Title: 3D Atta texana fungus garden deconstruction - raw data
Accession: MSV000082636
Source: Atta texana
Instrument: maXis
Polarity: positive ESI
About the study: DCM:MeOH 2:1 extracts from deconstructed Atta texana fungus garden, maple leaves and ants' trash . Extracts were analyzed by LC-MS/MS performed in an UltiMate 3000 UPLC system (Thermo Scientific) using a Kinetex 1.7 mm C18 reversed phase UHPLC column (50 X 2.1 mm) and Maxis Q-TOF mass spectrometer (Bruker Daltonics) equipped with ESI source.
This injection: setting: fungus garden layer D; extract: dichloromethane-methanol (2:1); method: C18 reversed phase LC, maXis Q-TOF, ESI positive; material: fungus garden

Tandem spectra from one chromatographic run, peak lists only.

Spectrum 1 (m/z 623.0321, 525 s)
below 20%: 289.9467 455.9870 541.0056
above 20% of base peak: 393.9717 415.9714 475.9924 477.9896 540.0073 558.0176 623.0327

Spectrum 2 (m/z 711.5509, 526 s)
below 20%: 234.1476 244.1325 262.1427 280.1561 290.1385 309.1534 326.1589 364.2136
above 20% of base peak: 276.2678 308.1481

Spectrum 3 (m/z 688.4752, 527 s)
below 20%: 234.1475 244.1381 262.1424 516.3285 576.3499 629.4564 686.4658
above 20% of base peak: 308.1505 628.4548 688.4720

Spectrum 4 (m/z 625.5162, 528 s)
below 20%: 192.1389 262.1059 282.1351 393.9728 415.9748 477.9918 540.0075
above 20% of base peak: 264.1243 622.0307 623.0308

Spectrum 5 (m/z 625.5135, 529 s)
below 20%: 192.1357 262.1082 280.1185 282.1329 477.9894 540.0065 558.0164
above 20% of base peak: 264.1236 622.0324 623.0344

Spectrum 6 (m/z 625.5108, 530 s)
below 20%: 189.1631 192.1388 217.1567 264.1209 282.1342 477.9875 541.0078
above 20% of base peak: 540.0058 622.0278 623.0298

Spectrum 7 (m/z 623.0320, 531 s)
below 20%: 331.9541 413.9764 415.9718
above 20% of base peak: 393.9719 455.9880 475.9945 477.9910 540.0069 558.0162 623.0342

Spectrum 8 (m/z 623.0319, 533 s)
below 20%: 413.9773 541.0092
above 20% of base peak: 393.9681 429.3727 455.9905 475.9950 477.9913 540.0062 558.0164 623.0329

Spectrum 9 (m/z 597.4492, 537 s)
below 20%: 167.1097 189.0490 245.2249 296.2603 413.3541 443.3460 444.3548
above 20% of base peak: 411.3615 412.3630 597.4486

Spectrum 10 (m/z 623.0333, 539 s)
below 20%: 289.9442 331.9543 413.9799
above 20% of base peak: 393.9673 455.9850 475.9968 477.9876 540.0058 558.0168 623.0304

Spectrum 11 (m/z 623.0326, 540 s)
below 20%: 331.9499 415.9675 475.9908 541.0060
above 20% of base peak: 393.9689 455.9858 477.9905 540.0056 558.0157 623.0339

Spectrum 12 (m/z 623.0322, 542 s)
below 20%: 393.9702 413.9755 415.9762 475.9918 541.0078
above 20% of base peak: 455.9878 477.9903 540.0076 558.0226 623.0320

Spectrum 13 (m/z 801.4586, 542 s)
below 20%: 237.1116 522.1765
above 20% of base peak: 472.1521 492.1776 533.2574 534.2550 592.2735 593.2794 594.2808 801.4627

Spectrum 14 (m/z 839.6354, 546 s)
below 20%: 334.1699 344.1487 360.1451
above 20% of base peak: 362.1569 363.1623 380.1708 381.1724 436.2332 563.2225 839.6403

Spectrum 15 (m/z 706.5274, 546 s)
below 20%: 325.1456 352.1386 438.2800
above 20% of base peak: 181.1214 370.1511 439.3636 482.2705 594.4052 595.4033 706.5242

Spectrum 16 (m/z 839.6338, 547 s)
above 20% of base peak: 290.1728 316.1518 334.1672 338.1587 360.1441 362.1606 380.1723 381.1749 436.2336 839.6280

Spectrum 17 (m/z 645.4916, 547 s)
below 20%: 178.0908 245.1181 286.1444 309.2075 337.2332 378.2243 469.3561
above 20% of base peak: 177.0892 193.1191 265.1806

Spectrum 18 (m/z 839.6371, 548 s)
below 20%: 290.1776 316.1556 334.1639 381.1750 839.6393
above 20% of base peak: 360.1434 362.1616 363.1653 380.1703 436.2362

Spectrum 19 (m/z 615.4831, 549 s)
below 20%: 169.0481 178.0965 194.1240 195.0613 223.0584 241.0735 309.2015
above 20% of base peak: 177.0889 193.1181 337.2318

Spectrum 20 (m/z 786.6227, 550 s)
below 20%: 137.0612 166.0943 184.0717 203.1073 205.1214 687.5335
above 20% of base peak: 165.0902 277.1792 705.5417 706.5502

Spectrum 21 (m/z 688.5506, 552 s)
below 20%: 111.0435 163.1106 182.1248 183.1365 231.1011 273.1844 302.1829 319.1900
above 20% of base peak: 181.1217 301.1794

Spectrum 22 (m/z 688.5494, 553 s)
below 20%: 163.1110 182.1255 183.1385 231.0997 273.1837 283.1695 302.1836 319.1903
above 20% of base peak: 181.1219 301.1791

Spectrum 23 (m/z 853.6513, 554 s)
below 20%: 288.1617 306.1678 316.1541 332.1489 335.1669 350.1668 464.2950 853.6391
above 20% of base peak: 334.1640 352.1740

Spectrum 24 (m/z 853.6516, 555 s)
below 20%: 288.1618 316.1559 332.1492 353.1789 853.6473
above 20% of base peak: 306.1678 334.1645 335.1691 350.1584 352.1787

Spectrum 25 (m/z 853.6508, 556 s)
below 20%: 260.1653 270.1461 288.1597 316.1525 335.1692
above 20% of base peak: 306.1708 334.1632 352.1746 353.1760 853.6476

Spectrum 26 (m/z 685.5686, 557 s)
above 20% of base peak: 181.1218 202.0691 229.1236 264.2671 282.2786 300.2882 314.1982 425.3400 426.3221 666.6348

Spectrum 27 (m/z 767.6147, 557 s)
below 20%: 262.1470 290.1401 350.1909 368.2057 765.5714
above 20% of base peak: 234.1469 306.1347 308.1503 309.1522 480.3328

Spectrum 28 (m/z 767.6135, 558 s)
below 20%: 234.1481 262.1416 277.1758 288.1244 424.2727 554.4009
above 20% of base peak: 308.1498 309.1484 382.2262 666.5268

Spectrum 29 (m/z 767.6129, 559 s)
below 20%: 244.1338 277.1797 290.1383 306.1329 309.1522 382.2224 424.2672 554.4072
above 20% of base peak: 308.1490 666.5269

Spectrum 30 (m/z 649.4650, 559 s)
below 20%: 214.0782 423.1993 536.3320
above 20% of base peak: 213.0742 477.3167 535.3219 537.3401 589.4409 647.4532 649.4610

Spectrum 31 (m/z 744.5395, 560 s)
below 20%: 305.1746 309.1515 572.3986 573.3891 632.4059 684.5126 685.5227 742.5264
above 20% of base peak: 308.1470 744.5353

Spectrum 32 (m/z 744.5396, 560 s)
below 20%: 244.1326 262.1425 460.2695 572.3918 632.4098 684.5229 685.5212 742.5212
above 20% of base peak: 308.1512 744.5364

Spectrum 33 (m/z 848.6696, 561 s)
below 20%: 183.1072 315.2098
above 20% of base peak: 317.2288 332.1471 350.1509 361.2067 389.2055 390.2099 407.2165 848.6602

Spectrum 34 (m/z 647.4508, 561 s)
below 20%: 183.0688 474.3025 587.4351 588.4253
above 20% of base peak: 211.0588 213.0775 475.2990 535.3181 645.5029 647.4445

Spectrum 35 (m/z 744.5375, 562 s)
below 20%: 262.1452 308.1467 309.1494 363.1740 572.3953 632.4120 684.5101 742.5195
above 20% of base peak: 251.0907 744.5360

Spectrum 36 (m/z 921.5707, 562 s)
above 20% of base peak: 551.2670 552.2729 591.2551 593.2842 625.2619 626.2690 639.2835 643.2769 644.2766 919.5582

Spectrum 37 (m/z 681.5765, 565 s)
below 20%: 190.1229 218.1159 220.0939 263.1087 265.1268 283.1374
above 20% of base peak: 262.1076 264.1230 280.1166 282.1317

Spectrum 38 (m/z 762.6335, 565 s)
below 20%: 265.1720 306.1334 308.1487 760.5756 762.6368
above 20% of base peak: 273.1927 317.1916 345.1805 346.1847 363.1914

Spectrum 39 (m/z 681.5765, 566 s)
below 20%: 190.1231 220.0963 263.1074 265.1261 283.1411
above 20% of base peak: 192.1381 262.1075 264.1230 280.1183 282.1318

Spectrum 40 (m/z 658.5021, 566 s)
below 20%: 203.1796 227.0913 322.1257 434.2482 544.3540 547.3767 548.3805 656.4855
above 20% of base peak: 546.3766 658.4979

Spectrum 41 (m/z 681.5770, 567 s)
below 20%: 168.1045 190.1264 218.1149 236.1245 262.1046 265.1281 437.3368
above 20% of base peak: 192.1387 264.1229 282.1335

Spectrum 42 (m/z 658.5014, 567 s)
below 20%: 203.1757 225.0776 227.0939 265.1318 416.2327 434.2517 547.3792 656.4863
above 20% of base peak: 546.3757 658.5022

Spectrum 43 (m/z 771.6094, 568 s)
below 20%: 340.2146 424.2680 442.2805
above 20% of base peak: 210.0760 228.0847 382.2218 512.3587 554.4039 666.5306 667.5327

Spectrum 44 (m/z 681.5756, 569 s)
below 20%: 163.1151 165.1220 191.1042 236.1249 262.1097 265.1248 283.1409
above 20% of base peak: 192.1390 264.1210 282.1307

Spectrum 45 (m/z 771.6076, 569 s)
below 20%: 246.0959 312.2150 382.2243 424.2634
above 20% of base peak: 182.0785 228.0847 442.2791 554.3950 666.5274 667.5337

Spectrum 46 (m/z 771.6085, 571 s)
above 20% of base peak: 182.0799 211.0576 228.0844 276.2636 290.2803 340.2159 358.2260 437.3432 666.5265 667.5304

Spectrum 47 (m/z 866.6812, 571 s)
above 20% of base peak: 277.1539 305.1481 323.1600 435.2832 477.2928 547.4059 565.4227 607.4312 608.4357 761.6034

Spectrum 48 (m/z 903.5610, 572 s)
below 20%: 607.2508
above 20% of base peak: 533.2543 547.2195 592.2663 593.2736 594.2790 885.5560 886.5450 901.5439 903.5541

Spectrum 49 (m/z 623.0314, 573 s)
below 20%: 331.9516 351.9596 413.9704 415.9666 475.9899 541.0000
above 20% of base peak: 477.9871 540.0040 558.0309 623.0290

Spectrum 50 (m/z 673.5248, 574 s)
below 20%: 178.0889 181.1236 338.2397 425.3220 497.3742
above 20% of base peak: 165.0907 177.0879 193.1187 265.1768 337.2336

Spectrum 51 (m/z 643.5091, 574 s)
below 20%: 178.0902 194.1204 265.1734 338.2308 353.2581 497.3758 498.3808
above 20% of base peak: 177.0877 193.1192 337.2312

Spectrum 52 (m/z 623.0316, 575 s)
below 20%: 331.9546 393.9752 457.9833 475.9931 558.0151
above 20% of base peak: 289.9481 455.9861 477.9896 540.0084 623.0300

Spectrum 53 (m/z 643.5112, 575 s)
below 20%: 178.0904 179.1028 194.1162 265.1825 338.2337 497.3768
above 20% of base peak: 177.0880 193.1190 337.2331

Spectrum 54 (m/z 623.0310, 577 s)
below 20%: 393.9795 413.9890 415.9747 457.9781
above 20% of base peak: 455.9841 475.9930 477.9877 540.0011 558.0201 623.0248

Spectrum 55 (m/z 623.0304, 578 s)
below 20%: 287.9525 455.9844 541.0071
above 20% of base peak: 393.9782 415.9893 475.9982 477.9887 540.0063 558.0162 623.0268

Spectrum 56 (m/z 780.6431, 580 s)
below 20%: 409.2722 623.4625 651.5266 652.5306 736.5905
above 20% of base peak: 279.1333 391.2592 392.2634 521.3981 735.5886

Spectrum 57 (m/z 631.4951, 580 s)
below 20%: 362.1833 419.2495 532.3828 587.4501
above 20% of base peak: 418.2512 474.3128 475.3160 530.3787 531.3787 586.4470

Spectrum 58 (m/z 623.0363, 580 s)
below 20%: 475.9979
above 20% of base peak: 248.9799 289.9395 351.9619 393.9733 415.9712 477.9924 540.0035 558.0246 623.0307

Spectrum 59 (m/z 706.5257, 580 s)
below 20%: 124.0883 201.1627 273.1860 437.3421 475.3381 689.5501 704.5227
above 20% of base peak: 474.3239 594.3947 706.5223

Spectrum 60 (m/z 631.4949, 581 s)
below 20%: 419.2550 459.3190 531.3781 587.4379 588.4388
above 20% of base peak: 418.2510 474.3114 475.3138 530.3721 586.4396

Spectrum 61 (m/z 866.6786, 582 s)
below 20%: 323.1581 435.2791 534.2538 594.2778 607.4323 761.6072 762.5974
above 20% of base peak: 533.2534 592.2655 593.2738

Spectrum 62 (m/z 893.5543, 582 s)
below 20%: 362.1605 380.1696 436.2367 541.2500 583.2260 615.2536 616.2577 893.5554
above 20% of base peak: 539.2416 540.2443

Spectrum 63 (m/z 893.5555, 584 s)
below 20%: 362.1578 380.1716 381.1774 436.2322 541.2479 615.2524 616.2545 893.5510
above 20% of base peak: 539.2376 540.2418

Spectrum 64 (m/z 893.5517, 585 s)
below 20%: 360.1365 362.1629 380.1709 436.2280 541.2490 616.2612 893.5477
above 20% of base peak: 539.2419 540.2460 615.2581

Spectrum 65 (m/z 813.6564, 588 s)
above 20% of base peak: 350.1940 368.2034 424.2680 425.2715 442.2737 480.3250 481.3333 554.4064 555.3990 610.4633

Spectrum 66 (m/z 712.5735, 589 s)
below 20%: 133.0968 149.0560 193.0490 195.0638 258.0663 295.1259 441.3317
above 20% of base peak: 239.0541 240.0574 257.0669

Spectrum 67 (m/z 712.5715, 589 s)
below 20%: 149.0590 153.1254 175.1508 195.0627 257.0642 295.1143 313.1271 709.5704
above 20% of base peak: 221.0454 239.0538

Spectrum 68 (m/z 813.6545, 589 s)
above 20% of base peak: 210.0756 294.1344 312.1440 350.1963 424.2692 425.2731 442.2851 480.3331 481.3280 554.4039

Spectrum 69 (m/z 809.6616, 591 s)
below 20%: 244.1317 316.1234 337.1468 480.3314
above 20% of base peak: 169.0470 246.1503 290.1359 336.1445 392.2072 424.2667

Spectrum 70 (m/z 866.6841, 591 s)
below 20%: 305.1483 477.2930 561.2608 594.2821 607.4316 761.6019 762.6119
above 20% of base peak: 533.2533 592.2689 593.2739

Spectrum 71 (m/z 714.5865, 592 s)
below 20%: 151.0765 195.0672 242.0714 297.1299
above 20% of base peak: 169.0502 197.0782 221.0437 223.0580 239.0546 241.0705

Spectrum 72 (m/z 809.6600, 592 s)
below 20%: 292.1517 334.1292 392.2037 424.2667
above 20% of base peak: 244.1343 246.1490 290.1407 318.1339 336.1440 337.1460

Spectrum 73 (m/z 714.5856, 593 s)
below 20%: 195.0639 197.0805 223.0601 242.0775 257.0668 297.1328
above 20% of base peak: 169.0514 221.0437 239.0571 241.0706

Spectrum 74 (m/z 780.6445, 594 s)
below 20%: 279.1346 410.2746 651.5264 736.5939
above 20% of base peak: 391.2570 392.2619 409.2686 521.3984 522.3972 735.5921

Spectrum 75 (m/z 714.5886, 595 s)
below 20%: 151.0731 223.0561 242.0730 405.3474
above 20% of base peak: 169.0492 221.0453 239.0556 241.0699 297.1320 423.3634

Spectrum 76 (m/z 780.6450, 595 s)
below 20%: 410.2771 605.4546
above 20% of base peak: 279.1375 336.1429 391.2565 392.2599 409.2726 521.3922 522.4003 735.5838

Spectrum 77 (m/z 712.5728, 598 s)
above 20% of base peak: 175.1483 191.1777 217.1617 239.0567 269.2239 285.2248 405.3519 406.3600 421.3370 423.3603

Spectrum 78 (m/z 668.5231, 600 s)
below 20%: 339.1603 579.4725 607.4567
above 20% of base peak: 163.1101 313.1788 539.3704 605.4603 606.4659 623.4655 624.4691

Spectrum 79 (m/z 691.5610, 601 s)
below 20%: 109.1033 175.1472 189.1608 213.1667 249.1784 423.3635 675.5627
above 20% of base peak: 673.5543 674.5556 691.5580

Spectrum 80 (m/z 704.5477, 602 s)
above 20% of base peak: 190.1260 245.1202 286.1424 304.1546 322.1662 323.1621 350.1599 434.2914 462.2877 704.5504

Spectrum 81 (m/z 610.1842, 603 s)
above 20% of base peak: 167.0555 239.0958 285.0053 299.0623 300.0610 303.0210 355.0686 356.0704 357.0660 418.9968

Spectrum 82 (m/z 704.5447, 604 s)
above 20% of base peak: 190.1194 245.1159 286.1424 304.1530 322.1668 323.1624 350.1625 434.2903 462.2895 463.2891

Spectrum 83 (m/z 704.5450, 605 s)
below 20%: 276.1573 704.5398
above 20% of base peak: 190.1238 245.1176 286.1431 304.1536 322.1620 350.1592 434.2887 462.2811

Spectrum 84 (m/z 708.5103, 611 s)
below 20%: 439.2038 553.3353 664.4567
above 20% of base peak: 495.2649 496.2706 551.3281 552.3292 607.3889 608.3937 663.4503

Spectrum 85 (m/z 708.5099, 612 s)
below 20%: 439.2027 553.3337 664.4577
above 20% of base peak: 495.2656 496.2693 551.3281 552.3309 607.3906 608.3944 663.4543

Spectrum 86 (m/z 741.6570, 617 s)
below 20%: 124.1198 189.1574 203.1780 208.1460 217.1591 257.1995 440.3640
above 20% of base peak: 421.3461 422.3519 439.3563

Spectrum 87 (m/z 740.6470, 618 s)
below 20%: 193.1315 217.1274 236.1334 313.2493 422.3455 423.3481 441.3551 738.5950
above 20% of base peak: 421.3455 439.3560

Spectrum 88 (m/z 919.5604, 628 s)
above 20% of base peak: 535.2482 536.2368 578.2868 579.2670 622.2817 623.2809 639.2825 901.5388 902.5539 919.5591

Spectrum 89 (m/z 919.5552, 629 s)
above 20% of base peak: 477.2596 506.2688 536.2318 563.2626 578.2853 579.2593 622.2753 639.2798 917.5723 919.5656

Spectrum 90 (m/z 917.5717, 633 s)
below 20%: 552.2845
above 20% of base peak: 565.2485 579.2596 580.2672 606.2486 607.2521 639.2794 640.2852 885.5655 917.5719

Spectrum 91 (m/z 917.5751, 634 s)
above 20% of base peak: 503.2367 579.2596 580.2599 591.2626 606.2495 607.2520 639.2751 640.2796 885.5515 917.5776

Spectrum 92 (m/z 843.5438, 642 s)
below 20%: 492.1967 504.2504 505.2487 521.2504 564.2429 567.2436 843.5403
above 20% of base peak: 503.2429 565.2419 566.2465

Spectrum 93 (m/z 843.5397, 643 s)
below 20%: 300.2312 505.2554 506.2504 521.2626 522.2589 567.2446
above 20% of base peak: 503.2473 504.2411 565.2438 566.2601

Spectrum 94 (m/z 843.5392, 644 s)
below 20%: 521.2562 521.2741 522.2783 564.2377 567.2518 843.5273
above 20% of base peak: 503.2456 504.2480 565.2406 566.2495

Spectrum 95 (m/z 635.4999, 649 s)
below 20%: 161.1326 175.1185 216.1823 217.1222 223.2764 261.2223 619.4963
above 20% of base peak: 617.4982 618.4911 635.4996

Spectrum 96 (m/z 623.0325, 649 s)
below 20%: 174.1358 213.1141 287.9532 393.9522 475.9889 476.0170 558.0203
above 20% of base peak: 477.9958 540.0101 623.0359

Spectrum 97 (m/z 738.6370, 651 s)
below 20%: 124.0854 170.1295 187.1492 190.1653 239.0581 271.2217 272.2291 424.3668 425.3740
above 20% of base peak: 423.3654

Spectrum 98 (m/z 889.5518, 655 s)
below 20%: 534.2233 609.2627 610.2415 612.2449 871.5520
above 20% of base peak: 533.2164 593.2396 594.2429 611.2540 887.5734

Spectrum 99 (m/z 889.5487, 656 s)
below 20%: 534.2278 592.2662 595.2523 610.2496 612.2585 887.5649
above 20% of base peak: 533.2246 593.2408 594.2410 611.2531

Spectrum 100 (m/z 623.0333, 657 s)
below 20%: 97.1019 326.2980
above 20% of base peak: 135.1157 289.9487 352.9455 393.9555 475.9845 477.9853 540.0102 558.0193
